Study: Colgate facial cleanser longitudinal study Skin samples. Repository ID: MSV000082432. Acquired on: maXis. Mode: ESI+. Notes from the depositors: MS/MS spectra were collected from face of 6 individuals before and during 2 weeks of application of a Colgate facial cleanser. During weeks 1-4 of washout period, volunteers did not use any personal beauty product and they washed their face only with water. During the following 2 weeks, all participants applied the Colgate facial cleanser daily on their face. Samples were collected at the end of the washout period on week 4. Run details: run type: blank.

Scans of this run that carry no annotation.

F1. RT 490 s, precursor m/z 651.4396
strong (>30%): 651.4421
medium (5-30%): 649.4404
weak (<5%): 125.0911 153.0874 197.0789 425.3723 477.3676 483.3644 635.4960 648.4604

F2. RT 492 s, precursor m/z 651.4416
strong (>30%): 649.4282 651.4473
medium (5-30%): 171.1084 189.1148 227.1912 268.1496 319.1936 395.1910 397.2139 648.4658

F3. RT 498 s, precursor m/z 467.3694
strong (>30%): 409.3483 467.3701
medium (5-30%): 99.0433 109.1031 153.0977 157.1015 189.1652 223.1555 233.1620 465.3377

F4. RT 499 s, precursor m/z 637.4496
strong (>30%): 635.4437 637.4421
medium (5-30%): 171.1082 175.1103 195.1159 265.1395 269.2049 311.2923 407.3619 493.3224

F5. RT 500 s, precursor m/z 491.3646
strong (>30%): 235.1324
medium (5-30%): 105.0730 159.0845 189.0962 193.0941 207.1324 218.1189 473.3895 489.2884 489.3452

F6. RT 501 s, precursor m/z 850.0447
strong (>30%): 807.9962 850.0472
medium (5-30%): 349.2005 433.3029 537.4217 555.2963 563.9615 809.0047 846.5623 847.5751

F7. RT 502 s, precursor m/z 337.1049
strong (>30%): 97.1028 139.1508 143.0862

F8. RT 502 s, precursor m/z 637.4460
strong (>30%): 635.4432 637.4426
medium (5-30%): 97.0647 167.0668 175.1220 207.1377 265.1475 288.2069 292.1542 303.2030

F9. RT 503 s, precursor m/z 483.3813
strong (>30%): 211.1328 481.3643 483.3817
medium (5-30%): 99.0773 110.1015 119.0836 193.1181 208.1431 213.1468 301.1529

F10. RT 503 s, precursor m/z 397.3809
strong (>30%): 95.0816 97.0650 133.0970 161.1292 187.1759 216.1798 269.2233 380.3177 381.3232 395.3666

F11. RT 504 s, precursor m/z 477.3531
strong (>30%): 477.3551
weak (<5%): 97.0963 137.0987 143.1033 151.0762 164.0696 182.1264 293.3220 461.2694 475.3404

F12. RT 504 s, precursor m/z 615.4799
strong (>30%): 359.2379 455.3684 597.4728
medium (5-30%): 217.1392 313.2698 333.1657 360.2541 598.4791 613.3990 613.4518

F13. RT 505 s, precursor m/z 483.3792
strong (>30%): 211.1313 483.3821
medium (5-30%): 114.0597 119.0880 165.1253 175.1079 193.1169 212.1355 481.3549 481.3868

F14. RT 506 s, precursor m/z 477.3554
strong (>30%): 477.3559
weak (<5%): 109.1017 141.0867 181.0856 203.1429 250.0738 267.2074 363.1644 377.2725 475.3340

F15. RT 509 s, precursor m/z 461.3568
strong (>30%): 461.3586
medium (5-30%): 198.1438 205.1178 206.1234 423.3634 441.3784 444.3915 459.3395
weak (<5%): 275.2357 445.2925

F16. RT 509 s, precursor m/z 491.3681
strong (>30%): 235.1296 489.3554 491.3654
medium (5-30%): 161.0958 189.0879 191.1118 209.1143 211.1216 233.1124 361.1906

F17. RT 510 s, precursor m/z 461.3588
strong (>30%): 461.3557
medium (5-30%): 132.1043 175.1060 184.1431 205.1186 206.1162 208.1379 444.3868
weak (<5%): 221.1585 305.1640

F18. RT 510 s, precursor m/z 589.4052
strong (>30%): 589.4078
medium (5-30%): 307.1840 587.3940
weak (<5%): 121.1013 169.1041 203.1419 211.1459 305.1659 333.1789 377.3015

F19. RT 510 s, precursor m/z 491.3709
strong (>30%): 235.1288 491.3669
medium (5-30%): 163.1074 175.1105 225.1114 236.1306 333.2098 473.3623 475.3729 489.3605

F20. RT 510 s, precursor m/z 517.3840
strong (>30%): 261.1451 515.3638 517.3817
medium (5-30%): 81.0666 149.0441 183.1135 220.1429 233.1117 234.1183 259.1631

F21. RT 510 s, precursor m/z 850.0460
strong (>30%): 808.0041 808.9882 850.0458
medium (5-30%): 124.0827 247.0936 511.3928 543.9582 696.0046 846.5757 847.5929

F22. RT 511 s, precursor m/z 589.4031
strong (>30%): 589.4092
medium (5-30%): 307.1839 333.1682 427.3499 428.3652 587.3870 587.4225
weak (<5%): 183.0972 249.1416 256.1594

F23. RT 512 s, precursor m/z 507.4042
strong (>30%): 223.1285
medium (5-30%): 105.0722 125.0984 143.1049 147.1136 249.1465 251.1655 283.2604 505.3438 505.3893

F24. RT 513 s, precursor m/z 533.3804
strong (>30%): 533.3834
medium (5-30%): 531.3671
weak (<5%): 115.1152 133.1023 195.0999 232.1405 261.1813 263.2578 290.1293 419.3304

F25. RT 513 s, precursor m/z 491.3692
strong (>30%): 235.1249 489.3518 491.3661
medium (5-30%): 109.0716 123.0824 155.0727 197.1202 237.1394 287.1977 405.3214

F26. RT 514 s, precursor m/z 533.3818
strong (>30%): 533.3812
medium (5-30%): 279.1570 531.3702
weak (<5%): 104.9923 203.1019 227.1654 237.2295 254.2378 282.2818 530.3941

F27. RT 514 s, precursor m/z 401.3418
strong (>30%): 401.3367
medium (5-30%): 81.0643 135.1197 189.1161 193.1951 228.2057 273.2633 275.2712 383.2234 399.3037

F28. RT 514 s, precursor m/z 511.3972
strong (>30%): 99.0804 163.1117 181.1191 191.1081 209.1201 227.1291 228.1364 511.3992
medium (5-30%): 129.0528 167.1067

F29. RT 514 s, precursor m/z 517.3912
strong (>30%): 151.1068 235.1321 261.1424 515.3696 517.3868
medium (5-30%): 95.0838 183.1451 223.1116 262.1071 483.3816

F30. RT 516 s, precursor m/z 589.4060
strong (>30%): 589.4036
medium (5-30%): 99.0411 99.0808 121.0974 172.0967 307.1856 333.1812 411.3667 531.4019 587.4167

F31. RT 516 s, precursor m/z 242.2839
strong (>30%): 242.2828
medium (5-30%): 99.0401

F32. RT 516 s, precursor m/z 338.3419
strong (>30%): 338.3459
medium (5-30%): 123.1156 139.1120 167.1058 170.1474 205.1985 303.3058 319.1855 319.2297 336.1791

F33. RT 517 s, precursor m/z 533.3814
strong (>30%): 533.3801
medium (5-30%): 531.3730
weak (<5%): 104.9994 249.1149 249.1486 252.1556 259.1680 277.1809 495.4005 530.3485

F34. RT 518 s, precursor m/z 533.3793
strong (>30%): 533.3782
medium (5-30%): 93.0669 531.3747
weak (<5%): 96.0903 117.0886 175.1052 249.1172 261.1778 276.1578 459.2926

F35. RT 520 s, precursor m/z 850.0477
strong (>30%): 808.0064
medium (5-30%): 151.0768 175.1284 181.0870 227.1636 655.9681 675.9746 809.0162 847.5609 847.6028

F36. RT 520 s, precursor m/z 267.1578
strong (>30%): 123.0813 153.0563 203.1053

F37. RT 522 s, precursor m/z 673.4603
strong (>30%): 387.2364 417.2262 673.4629
medium (5-30%): 227.1280 341.2999 369.2273 483.4052 511.3896 653.5067 671.4508

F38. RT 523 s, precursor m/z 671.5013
strong (>30%): 227.1302 369.2285 387.2365 483.3982 653.5018
medium (5-30%): 417.2479 431.0849 511.3971 654.4908 669.4697

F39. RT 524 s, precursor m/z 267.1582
strong (>30%): 267.1555
medium (5-30%): 111.0821 131.1035 168.1087 210.1192
weak (<5%): 95.9150

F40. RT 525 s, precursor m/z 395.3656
strong (>30%): 395.3690
medium (5-30%): 95.0838 146.1039 157.1036 185.1325 187.1404 197.1221 199.1005 242.1954 341.2087

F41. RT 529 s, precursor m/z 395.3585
strong (>30%): 85.1028 139.1117
medium (5-30%): 91.0523 109.0605 111.1181 127.0413 152.1516 164.1571 286.2621 393.3437

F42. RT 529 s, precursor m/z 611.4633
strong (>30%): 295.1904 423.3632
medium (5-30%): 205.1995 209.1111 211.1404 327.1753 411.3593 424.3658 425.3663 611.4569

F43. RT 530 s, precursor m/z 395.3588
strong (>30%): 95.0859 127.0767 139.1108 157.1039 187.1493 393.3382
medium (5-30%): 93.0654 121.1074 147.1180 159.1236

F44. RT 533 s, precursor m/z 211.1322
strong (>30%): 133.1002 175.1087 193.1204 211.1299
medium (5-30%): 99.0443 101.0609 113.0559 147.0666 155.1056 165.1234

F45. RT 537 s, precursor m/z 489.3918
strong (>30%): 489.3942
medium (5-30%): 95.0837 131.0901 134.1090 155.0903 175.1156 205.1152 251.2001 303.1984 331.2360

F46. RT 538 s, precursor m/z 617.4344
strong (>30%): 617.4343
medium (5-30%): 123.1124 233.1730 254.1764 288.1703 333.1666 335.1850 361.1979 363.2128 615.4196

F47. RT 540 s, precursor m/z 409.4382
strong (>30%): 97.0988 389.3395 407.3596
medium (5-30%): 99.1142 125.1343 161.1318 185.1339 227.2371 390.3565 409.4328

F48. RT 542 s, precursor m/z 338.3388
strong (>30%): 121.1023 338.3373
medium (5-30%): 97.1012 121.0580 149.1375 167.1416 175.1130 205.1923 207.2040 321.3092

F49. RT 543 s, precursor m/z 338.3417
strong (>30%): 179.1102 321.3205 338.3444
medium (5-30%): 125.0910 156.1367 159.1136 175.1413 183.0626 245.2210 259.1592

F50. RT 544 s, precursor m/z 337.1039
strong (>30%): 337.1082
medium (5-30%): 97.1010 99.0442 152.1126 161.0589 165.1245 177.1662 185.1281 279.1869 321.3080

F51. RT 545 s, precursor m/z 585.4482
strong (>30%): 411.3593 412.3634
medium (5-30%): 125.0914 135.1145 301.1381 329.1999 333.1976 553.4522 565.4440 583.4576

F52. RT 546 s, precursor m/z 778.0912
strong (>30%): 101.0940 299.0659 355.0649 371.0992 561.9667 693.9934 775.5277
medium (5-30%): 211.1410 283.0259 372.1087

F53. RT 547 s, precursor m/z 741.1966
strong (>30%): 262.2539 299.0614 429.0887 503.1084 724.5651
medium (5-30%): 239.0936 300.0627 355.0688 359.0276 505.1041

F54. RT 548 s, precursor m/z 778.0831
strong (>30%): 371.0989 693.9922 778.0851
medium (5-30%): 87.0455 117.0911 240.1661 355.0714 373.0844 775.5572 776.5276

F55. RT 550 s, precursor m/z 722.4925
strong (>30%): 439.2005 495.2659 551.3228 607.3922 663.4494 664.4561
medium (5-30%): 327.0760 496.2671 608.3730 608.4088

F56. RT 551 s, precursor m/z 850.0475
strong (>30%): 808.0011
medium (5-30%): 175.1300 227.9218 233.1793 283.2641 563.9734 675.9935 676.9713 808.9953 850.0514

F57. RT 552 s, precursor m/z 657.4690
strong (>30%): 117.0921 173.1539 401.2298 403.2426 411.3704 412.3629
medium (5-30%): 175.1355 195.1009 232.1967 414.3801

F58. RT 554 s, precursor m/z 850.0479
strong (>30%): 807.9990 850.0480
medium (5-30%): 115.0782 117.0911 175.1328 233.1744 283.2640 655.9661 809.0134 847.5714

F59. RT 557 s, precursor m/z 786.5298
strong (>30%): 124.0861 277.2161 383.1362 495.2677 551.3309 607.3823 626.5692 663.4412 783.5300 786.5273

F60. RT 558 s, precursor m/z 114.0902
strong (>30%): 114.0898
medium (5-30%): 113.0648 114.1248
weak (<5%): 114.5726

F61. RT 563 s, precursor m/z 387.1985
strong (>30%): 387.1995
medium (5-30%): 97.0643 131.0861 147.0782 227.1809 281.1309 309.0169 329.1480 341.1979 385.2513

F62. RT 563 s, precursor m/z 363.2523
strong (>30%): 87.0461 145.0996 147.1158 180.1119 196.1422 239.1526 243.1180 263.1588 346.2788 361.1437

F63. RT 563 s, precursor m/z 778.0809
strong (>30%): 227.2056 693.9886 778.0853
medium (5-30%): 115.1118 175.1334 178.1135 233.1781 411.3582 449.9574 736.0280

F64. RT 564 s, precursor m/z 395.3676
strong (>30%): 159.1111 160.1185 163.1104 172.1726 181.1234 194.2001 223.1725 303.2337 339.3048 350.2238

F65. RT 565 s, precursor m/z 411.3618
strong (>30%): 411.3679
medium (5-30%): 115.0790 173.0964 189.1274 189.1617 193.1398 195.2055 213.1575 215.1804 357.1579

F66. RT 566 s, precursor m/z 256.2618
strong (>30%): 76.0730 195.1360 214.1486 237.1234 251.9660
medium (5-30%): 238.2199

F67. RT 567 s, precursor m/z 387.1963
strong (>30%): 97.0947 109.1015 155.1038 221.1575 259.1503 311.1523 341.1998 385.1837 385.2621 385.3479

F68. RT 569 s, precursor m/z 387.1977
strong (>30%): 387.2004
medium (5-30%): 151.1102 181.1219 195.1323 211.1326 297.0841 311.1841 339.3468 341.2053 368.3035

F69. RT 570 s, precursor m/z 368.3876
strong (>30%): 368.3897
medium (5-30%): 100.0740 163.1475 177.1273 293.1728 349.2351
weak (<5%): 111.1162 251.1954 349.2709 350.3135

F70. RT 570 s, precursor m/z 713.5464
strong (>30%): 713.5466
medium (5-30%): 99.0820 117.0897 203.1238 207.1133 218.1591 261.1674 262.1759 433.2926 696.4819

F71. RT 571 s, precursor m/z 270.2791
strong (>30%): 270.2819
medium (5-30%): 109.1002 158.1566 230.1364 253.1436 254.3208
weak (<5%): 211.1302

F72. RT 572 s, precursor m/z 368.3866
strong (>30%): 368.3880
medium (5-30%): 113.0574 123.0819 204.1809 298.3109 355.0712 366.3287
weak (<5%): 287.2686 315.2305 366.1920

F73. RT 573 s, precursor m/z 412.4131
strong (>30%): 95.0845 165.1012 253.1491 412.4090
medium (5-30%): 107.0764 191.1840 201.1607 213.0908 347.3249 377.3691

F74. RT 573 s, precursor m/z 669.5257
strong (>30%): 669.5222
medium (5-30%): 87.0362 162.0880 177.1256 191.1138 195.1382 243.1299 280.1888 309.2655 462.3703

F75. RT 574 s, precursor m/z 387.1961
strong (>30%): 387.1942
medium (5-30%): 116.0748 133.0909 155.1074 249.1839 263.1952 280.1289 299.0618 369.2543 371.2890

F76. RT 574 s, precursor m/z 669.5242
strong (>30%): 669.5284
medium (5-30%): 99.0793 153.1643 155.1026 203.1173 276.1501 343.2137 347.2564 474.4052 667.4739

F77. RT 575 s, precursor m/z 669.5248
strong (>30%): 669.5259
medium (5-30%): 109.0637 183.0994 207.1549 277.1765 281.1734 324.2246 345.1986 371.3322 429.0890

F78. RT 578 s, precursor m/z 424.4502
strong (>30%): 87.0434 424.4504
medium (5-30%): 96.0487 99.0466 162.1470 180.9876 195.1224 207.1340 232.1372 337.2045

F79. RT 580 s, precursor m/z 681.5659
strong (>30%): 681.5610
medium (5-30%): 137.0940 204.0910 219.1756 237.1553 291.1547 366.1372 457.1940 597.9593 679.4745

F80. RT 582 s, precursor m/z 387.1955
strong (>30%): 387.1955
medium (5-30%): 231.1795 245.1526 255.1157 299.0686 326.9980 339.3472 341.1842 346.9672 351.2697

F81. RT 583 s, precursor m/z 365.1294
strong (>30%): 365.1346
medium (5-30%): 121.0973 125.0919 127.1051 133.0768 145.0866 327.2306 347.2822 363.2535 363.2770

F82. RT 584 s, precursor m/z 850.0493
strong (>30%): 808.0028 850.0417
medium (5-30%): 471.9618 523.9518 543.9615 675.9739 809.0056
weak (<5%): 277.1818 309.2878 319.9351

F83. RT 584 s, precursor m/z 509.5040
strong (>30%): 254.2454 282.2775 283.2818 509.5103
medium (5-30%): 193.0933 255.2487 271.2768 281.2889 299.3015 493.3974

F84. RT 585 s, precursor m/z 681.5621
strong (>30%): 681.5600
medium (5-30%): 173.1278 201.1524 203.1303 225.1325 294.1725 554.4883 678.4006 678.5818 679.4334

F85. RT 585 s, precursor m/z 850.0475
strong (>30%): 808.0030 850.0493
medium (5-30%): 175.1328 194.0036 319.9347 655.9722 675.9865 695.9888 809.0159 810.0018

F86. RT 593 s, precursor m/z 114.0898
strong (>30%): 114.0908
weak (<5%): 114.5198

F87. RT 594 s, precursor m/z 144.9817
strong (>30%): 121.9642 144.9810
medium (5-30%): 103.9553 131.9624

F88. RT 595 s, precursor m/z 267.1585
strong (>30%): 209.1188 249.1075 249.1554 265.1073

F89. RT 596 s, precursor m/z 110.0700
strong (>30%): 110.0706
medium (5-30%): 97.0066 100.9483

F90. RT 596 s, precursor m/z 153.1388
strong (>30%): 153.1386
medium (5-30%): 96.0532

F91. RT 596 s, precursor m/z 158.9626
strong (>30%): 90.9769
medium (5-30%): 121.9656

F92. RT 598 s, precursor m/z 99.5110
strong (>30%): 87.9983 88.0213 90.9466 92.9470 98.0075

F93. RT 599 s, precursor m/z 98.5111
strong (>30%): 87.0025
medium (5-30%): 86.0012 96.0072

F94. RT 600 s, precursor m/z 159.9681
strong (>30%): 141.9579 159.9665
medium (5-30%): 97.9674 113.9650 124.0874 129.9311 129.9980 130.9648 131.9702 133.9940
